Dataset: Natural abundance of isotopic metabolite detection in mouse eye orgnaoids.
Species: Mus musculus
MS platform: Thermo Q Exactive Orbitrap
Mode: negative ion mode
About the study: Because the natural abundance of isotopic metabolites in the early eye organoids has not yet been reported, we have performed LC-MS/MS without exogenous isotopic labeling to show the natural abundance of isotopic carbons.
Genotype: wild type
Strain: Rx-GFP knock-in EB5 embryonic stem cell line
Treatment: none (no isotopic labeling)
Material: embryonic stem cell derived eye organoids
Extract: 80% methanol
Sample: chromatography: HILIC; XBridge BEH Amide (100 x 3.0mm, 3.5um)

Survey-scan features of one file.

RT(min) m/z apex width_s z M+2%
5.91 184.010 5.4e4 36 - -
5.91 96.010 5.3e4 21 - -
5.91 134.943 5.1e4 10 - -
5.91 173.072 4.4e4 16 - -
5.91 299.003 4.4e4 22 - -
5.91 82.030 4.4e4 64 - -
5.91 124.001 4.2e4 17 - -
5.91 265.141 4.0e4 41 - -
5.91 112.055 3.5e4 30 - -
5.93 83.025 1.7e5 21 - -
5.93 131.044 9.6e4 132 - -
5.93 137.036 8.8e4 23 - -
5.93 106.041 7.9e4 10 - -
5.93 107.046 7.9e4 22 - -
5.93 94.981 7.6e4 22 - -
5.93 76.032 6.1e4 24 - -
5.93 129.019 6.1e4 10 - -
5.93 161.046 5.2e4 57 - -
5.93 69.009 5.1e4 8 - -
5.93 103.023 4.9e4 21 - -
5.93 99.010 4.0e4 22 - -
5.93 123.902 3.6e4 19 - -
5.96 134.895 6.5e5 11 - -
5.96 136.892 2.2e5 7 - -
5.96 194.046 1.3e5 12 - -
5.96 135.971 1.1e5 10 - -
5.96 263.044 8.9e4 9 - -
5.96 135.895 7.9e4 5 - -
5.96 132.868 7.4e4 10 - -
5.96 253.217 5.6e4 65 - -
5.96 416.022 4.1e4 35 - -
5.99 160.842 7.6e4 12 - -
5.99 162.839 6.5e4 12 - -
5.99 190.037 6.1e4 19 - -
5.99 190.051 5.0e4 9 - -
5.99 188.035 4.2e4 43 - -
5.99 116.928 4.0e4 10 - -
5.99 300.749 3.4e4 5 - -
6.02 120.066 1.1e5 26 - -
6.05 157.908 1.1e5 16 - -
6.11 89.002 1.7e5 7 - -
6.11 336.223 5.2e4 33 - -
6.11 222.046 3.6e4 31 - -
6.14 121.029 5.6e5 31 - -
6.14 155.911 1.2e5 18 - -
6.14 116.063 1.1e5 38 1 -
6.14 152.884 7.9e4 22 - -
6.14 107.046 7.9e4 19 - -
6.14 98.968 7.6e4 51 - -
6.14 168.857 7.2e4 22 - -
6.14 120.057 6.2e4 38 - -
6.14 116.068 5.3e4 40 - -
6.14 199.118 4.9e4 78 - -
6.14 144.103 4.6e4 10 - -
6.14 113.049 4.6e4 64 - -
6.14 145.079 4.3e4 42 - -
6.14 130.047 3.8e4 57 - -
6.14 112.048 3.4e4 12 - -
6.14 119.947 3.4e4 16 - -
6.14 145.051 3.4e4 11 - -
6.17 131.091 7.1e5 65 1 -
6.17 130.061 5.5e5 42 - -
6.17 74.025 4.9e5 24 - -
6.17 239.077 4.7e5 28 - -
6.17 167.066 4.6e5 26 - -
6.17 148.061 4.4e5 47 1 -
6.17 119.035 4.4e5 22 1 -
6.17 102.057 3.7e5 24 - -
6.17 223.050 3.7e5 22 - -
6.17 152.937 3.5e5 107 - -
6.17 208.934 3.4e5 19 - -
6.17 266.144 3.3e5 65 - -
6.17 176.981 2.8e5 62 1 -
6.17 85.030 2.5e5 24 - -
6.17 104.035 2.5e5 26 - -
6.17 155.002 2.4e5 9 - -
6.17 184.038 2.2e5 22 - -
6.17 113.055 2.2e5 64 1 19
6.17 210.931 1.4e5 21 - -
6.17 227.087 1.3e5 38 - -
6.17 165.032 1.1e5 29 - -
6.17 151.061 9.4e4 22 - -
6.17 524.299 9.1e4 9 - -
6.17 220.049 9.0e4 9 - -
6.17 130.092 8.7e4 69 - -
6.17 166.860 8.4e4 21 - -
6.17 186.035 8.0e4 33 - -
6.17 130.082 7.9e4 29 - -
6.17 150.886 7.2e4 24 - -
6.17 92.038 6.7e4 28 - -
6.17 150.087 6.2e4 24 - -
6.17 522.283 5.1e4 12 - -
6.17 192.958 4.9e4 41 - -
6.17 312.908 4.2e4 19 - -
6.17 97.042 4.1e4 29 - -
6.17 209.934 4.0e4 10 - -
6.17 180.931 3.9e4 31 - -
6.17 105.042 3.9e4 16 - -
6.17 182.834 3.8e4 21 - -
6.17 110.036 3.7e4 26 - -
6.17 269.212 3.6e4 10 - -
6.17 121.051 3.6e4 31 - -
6.17 184.831 3.6e4 22 - -
6.17 252.941 3.6e4 24 - -
6.17 112.056 3.5e4 12 - -
6.17 129.077 3.5e4 12 - -
6.17 132.030 3.5e4 38 - -
6.19 196.073 7.9e4 24 - -
6.19 173.004 6.9e4 26 - -
6.19 202.108 6.0e4 12 - -
6.19 198.150 5.7e4 74 - -
6.19 145.098 5.2e4 38 - -
6.19 222.066 3.9e4 29 - -
6.19 141.066 3.7e4 40 - -
6.19 148.080 3.5e4 28 - -
6.25 89.047 2.7e5 7 - -
6.25 181.072 4.5e4 26 - -
6.25 132.954 4.4e4 24 - -
6.25 107.042 4.1e4 27 - -
6.28 116.972 6.3e5 21 - -
6.28 96.923 4.1e5 26 - -
6.28 132.946 2.3e5 12 - -
6.28 89.002 2.2e5 26 - -
6.28 112.896 2.2e5 26 - -
6.28 118.969 1.6e5 26 - -
6.28 130.957 1.1e5 22 - -
6.28 184.134 7.1e4 22 - -
6.28 134.943 6.9e4 12 - -
6.28 195.088 3.8e4 22 - -
6.31 96.971 2.7e5 24 - -
6.31 71.014 2.4e5 26 - -
6.31 115.059 2.2e5 52 - -
6.31 597.305 2.0e5 8 1 -
6.31 599.321 1.4e5 7 - -
6.31 68.014 1.1e5 14 - -
6.31 130.083 7.7e4 21 - -
6.31 148.044 6.4e4 34 - -
6.31 243.062 5.1e4 24 - -
6.31 102.020 4.5e4 17 - -
6.31 132.091 4.0e4 72 - -
6.31 130.094 3.8e4 72 - -
6.34 76.040 4.0e5 31 - -
6.34 116.063 9.8e4 12 - -
6.34 135.050 9.0e4 43 - -
6.34 198.954 5.9e4 38 - -
6.34 116.076 5.8e4 43 - -
6.34 116.046 5.1e4 10 - -
6.34 330.919 5.1e4 14 - -
6.34 240.080 4.7e4 50 - -
6.34 114.020 4.3e4 24 - -
6.37 135.031 4.3e5 29 1 -
6.37 134.883 2.3e5 38 - -
6.37 142.087 4.7e4 77 - -
6.37 128.895 4.7e4 15 - -
6.40 154.934 2.8e5 103 - -
6.40 144.870 2.1e5 76 - -
6.40 279.039 1.9e5 26 1 30
6.40 146.867 1.7e5 54 - -
6.40 178.978 1.4e5 43 - -
6.40 89.016 9.9e4 17 - -
6.40 153.937 4.9e4 78 - -
6.40 171.008 4.7e4 27 - -
6.40 168.914 3.8e4 65 - -
6.40 146.876 3.4e4 41 - -
6.42 148.864 5.1e4 51 - -
6.48 87.009 8.4e5 8 - -
6.51 366.450 3.4e4 12 - -
6.54 578.258 1.6e5 8 1 -
6.57 72.943 8.9e5 7 - -
6.57 74.025 3.2e5 10 - -
6.57 287.055 6.7e4 22 - -
6.59 89.002 1.9e5 14 - -
6.59 251.078 1.7e5 31 - -
6.59 411.108 1.0e5 29 1 -
6.59 116.063 6.8e4 12 - -
6.59 663.294 5.9e4 9 - -
6.59 88.937 5.6e4 9 - -
6.62 130.082 4.2e4 15 - -
6.62 660.665 4.0e4 20 - -
6.65 89.034 1.3e5 10 - -
6.68 91.051 6.9e5 15 - -
6.68 89.036 5.7e4 20 - -
6.68 128.895 3.6e4 15 - -
6.71 74.025 2.5e5 27 - -
6.71 89.044 9.3e4 20 - -
6.71 518.989 3.8e4 17 - -
6.71 214.908 3.5e4 46 - -
6.74 73.030 8.0e5 24 1 -
6.74 481.988 6.2e4 40 - -
6.74 657.336 5.7e4 12 - -
6.74 640.335 5.4e4 33 - -
6.76 89.022 7.8e5 19 - -
6.76 89.002 2.9e5 5 - -
6.76 130.061 1.5e5 17 - -
6.76 200.931 7.8e4 64 - -
6.76 465.467 4.5e4 15 - -
6.76 413.105 4.2e4 24 - -
6.76 216.905 4.1e4 25 - -
6.76 841.004 3.8e4 27 - -
6.76 221.104 3.8e4 19 - -
6.76 519.986 3.6e4 12 - -
6.76 155.934 3.4e4 61 - -
6.79 89.047 4.7e5 10 - -
6.82 624.997 4.5e4 18 - -
6.82 549.995 4.4e4 17 - -
6.82 330.962 4.0e4 25 - -
6.85 488.492 1.1e5 42 - -
6.85 517.323 7.2e4 52 - -
6.85 480.656 7.1e4 31 - -
6.85 275.481 4.6e4 23 - -
6.85 604.998 4.5e4 12 - -
6.85 276.480 4.5e4 27 - -
6.85 589.327 4.1e4 12 - -
6.88 837.349 1.1e5 33 - -
6.88 659.999 7.5e4 10 - -
6.88 515.326 6.2e4 17 - -
6.88 730.671 5.1e4 13 - -
6.88 198.934 5.0e4 45 - -
6.88 89.038 4.2e4 13 - -
6.88 695.004 4.1e4 18 - -
6.88 625.996 4.0e4 35 - -
6.88 339.947 3.6e4 37 - -
6.90 429.651 4.4e4 35 - -
6.90 202.929 4.0e4 40 - -
6.90 696.992 3.8e4 15 - -
6.90 93.039 3.7e4 13 - -
6.93 697.334 9.9e4 30 - -
6.93 262.060 8.2e4 33 - -
6.93 331.960 5.2e4 15 - -
6.93 518.655 5.0e4 30 - -
6.93 834.682 4.4e4 30 - -
6.93 359.461 3.4e4 28 - -
6.96 89.021 2.9e5 13 - -
6.96 326.487 6.7e4 37 - -
6.96 837.515 5.4e4 25 - -
6.96 300.983 4.6e4 12 - -
6.99 89.022 8.3e5 35 - -
6.99 123.949 3.3e5 27 - -
6.99 89.034 1.8e5 22 - -
6.99 90.031 5.5e4 18 - -
6.99 458.995 3.5e4 33 - -
7.01 89.048 4.7e5 7 - -
7.01 407.989 1.9e5 35 - -
7.01 551.992 1.2e5 17 - -
7.01 110.917 8.9e4 40 - -
7.01 385.482 8.2e4 26 - -
7.01 438.485 7.4e4 35 - -
7.01 492.486 6.8e4 25 - -
7.01 677.670 6.7e4 47 - -
7.01 698.665 6.2e4 28 - -
7.01 622.666 5.7e4 36 - -
7.01 434.491 5.5e4 35 - -
7.01 380.489 5.5e4 22 - -
7.01 410.652 4.7e4 13 - -
7.01 459.993 4.7e4 28 - -
7.01 694.338 4.4e4 47 - -
7.01 588.657 4.4e4 15 - -
7.01 732.670 3.8e4 12 - -
7.01 439.484 3.8e4 37 - -
7.01 386.480 3.5e4 15 - -
7.01 820.344 3.4e4 28 - -
7.01 624.660 3.4e4 15 - -
7.04 499.656 1.9e5 37 - -
7.04 199.970 1.4e5 38 - -
7.04 427.653 1.1e5 28 - -
7.04 437.486 1.0e5 38 - -
7.04 698.000 9.0e4 23 - -
7.04 178.949 5.5e4 36 - -
7.04 519.986 4.1e4 17 - -
7.04 781.681 3.6e4 18 - -
7.04 639.003 3.4e4 23 - -
7.07 497.659 1.6e5 38 - -
7.07 838.680 1.1e5 21 - -
7.07 641.000 8.3e4 32 - -
7.07 553.992 5.4e4 33 - -
7.07 461.657 4.0e4 15 - -
7.13 659.334 1.1e5 20 - -
7.13 127.943 1.0e5 38 - -
7.13 730.672 7.5e4 21 - -
7.13 445.987 6.7e4 40 - -
7.13 675.672 5.9e4 15 - -
7.13 730.006 5.5e4 48 - -
7.13 783.011 5.4e4 23 - -
7.13 802.675 5.0e4 20 - -
7.13 554.657 4.8e4 18 - -
7.13 244.097 3.5e4 50 - -
7.15 89.970 8.7e5 33 - -
7.15 89.002 7.8e5 21 - -
7.15 144.970 6.0e5 33 - -
7.15 355.984 4.8e5 8 - -
7.15 329.483 4.6e5 32 - -
7.15 356.983 4.5e5 26 - -
7.15 328.484 3.9e5 33 - -
7.15 123.949 3.9e5 10 - -
7.15 248.979 3.7e5 33 - -
7.15 125.946 3.6e5 33 - -
7.15 301.983 3.5e5 35 - -
7.15 303.980 3.5e5 32 - -
7.15 354.986 3.2e5 33 - -
7.15 462.989 2.8e5 33 - -
7.15 498.325 2.6e5 8 - -
7.15 106.923 2.5e5 33 - -
7.15 498.990 2.5e5 25 1 47
7.15 108.920 2.4e5 33 - -
7.15 696.003 2.2e5 35 - -
7.15 409.986 2.2e5 33 - -
7.15 327.486 2.2e5 37 - -
7.15 250.976 2.1e5 33 - -
7.15 695.337 2.1e5 26 - -
7.15 246.982 2.1e5 35 - -
7.15 489.491 2.1e5 16 - -
7.15 357.982 2.1e5 33 - -
7.15 299.985 2.0e5 20 - -
7.15 353.988 1.8e5 25 - -
7.15 515.992 1.8e5 16 1 71
7.15 382.486 1.6e5 35 - -
7.15 91.967 1.6e5 35 - -
7.15 383.485 1.5e5 16 - -
7.15 408.988 1.5e5 10 - -
7.15 500.321 1.5e5 43 - -
7.15 461.991 1.5e5 33 3 -
7.15 436.488 1.4e5 20 - -
7.15 410.984 1.3e5 7 - -
7.15 332.479 1.3e5 28 - -
7.15 552.658 1.3e5 8 - -
7.15 435.489 1.3e5 18 - -
7.15 428.319 1.2e5 13 - -
7.15 384.483 1.2e5 33 - -
7.15 836.014 1.2e5 16 - -
7.15 428.985 1.2e5 7 - -
7.15 444.656 1.1e5 13 - -
7.15 692.674 1.1e5 25 - -
7.15 677.004 1.1e5 7 - -
7.15 381.487 1.1e5 33 - -
7.15 553.324 9.2e4 13 - -
7.15 302.981 9.1e4 17 - -
7.15 447.319 9.1e4 12 - -
7.15 836.683 8.9e4 38 3 -
7.15 481.323 8.9e4 13 - -
7.15 487.494 8.8e4 7 - -
7.15 641.665 8.7e4 21 - -
7.15 501.653 8.7e4 10 - -
7.15 551.328 8.7e4 11 - -
7.15 732.003 8.7e4 7 - -
7.15 839.346 8.2e4 20 - -
7.15 660.665 8.0e4 10 - -
7.15 146.967 7.8e4 33 - -
7.15 446.653 7.8e4 28 - -
7.15 426.988 7.4e4 40 - -
7.15 658.002 7.4e4 16 - -
7.15 252.973 7.2e4 30 - -
7.15 445.322 6.9e4 38 - -
7.15 513.995 6.9e4 33 - -
7.15 352.989 6.8e4 21 - -
7.15 496.327 6.2e4 16 - -
7.15 514.994 6.1e4 25 - -
7.15 838.344 6.0e4 8 - -
7.15 639.669 5.9e4 31 - -
7.15 731.337 5.8e4 30 - -
7.15 785.673 5.0e4 18 - -
7.15 408.654 4.9e4 13 - -
7.15 767.340 4.8e4 23 - -
7.15 819.013 4.7e4 10 - -
7.15 359.979 4.6e4 25 - -
7.15 482.654 4.6e4 16 - -
7.15 543.492 4.5e4 20 - -
7.15 333.477 3.9e4 8 - -
7.15 835.014 3.6e4 32 - -
7.18 197.973 6.9e5 33 - -
7.18 330.481 3.7e5 33 - -
7.18 88.936 3.2e5 23 - -
7.18 74.940 3.1e5 47 - -
7.18 331.480 2.4e5 33 - -
7.18 694.671 2.4e5 33 1 60
7.18 464.986 2.0e5 32 1 32
7.18 463.988 1.9e5 33 - -
7.18 694.006 1.7e5 26 - -
7.18 838.014 1.7e5 40 2 -
7.18 460.992 1.6e5 10 - -
7.18 358.980 1.5e5 38 - -
7.18 496.993 1.3e5 10 - -
7.18 693.341 1.2e5 15 - -
7.18 676.338 1.2e5 15 - -
7.18 491.488 1.2e5 15 - -
7.18 490.489 1.2e5 37 - -
7.18 411.983 1.0e5 15 - -
7.18 305.977 1.0e5 38 - -
7.18 516.658 9.5e4 5 3 -
7.18 658.668 8.6e4 30 - -
7.18 426.322 7.5e4 7 - -
7.18 642.997 6.1e4 15 - -
7.18 622.004 6.0e4 15 - -
7.18 678.336 5.8e4 29 - -
7.18 96.988 5.4e4 43 - -
7.18 606.328 5.3e4 18 - -
7.18 595.498 5.3e4 28 - -
7.18 656.670 4.9e4 18 - -
7.18 331.960 4.1e4 10 - -
7.21 89.113 4.4e5 10 - -
7.21 840.012 1.2e5 28 - -
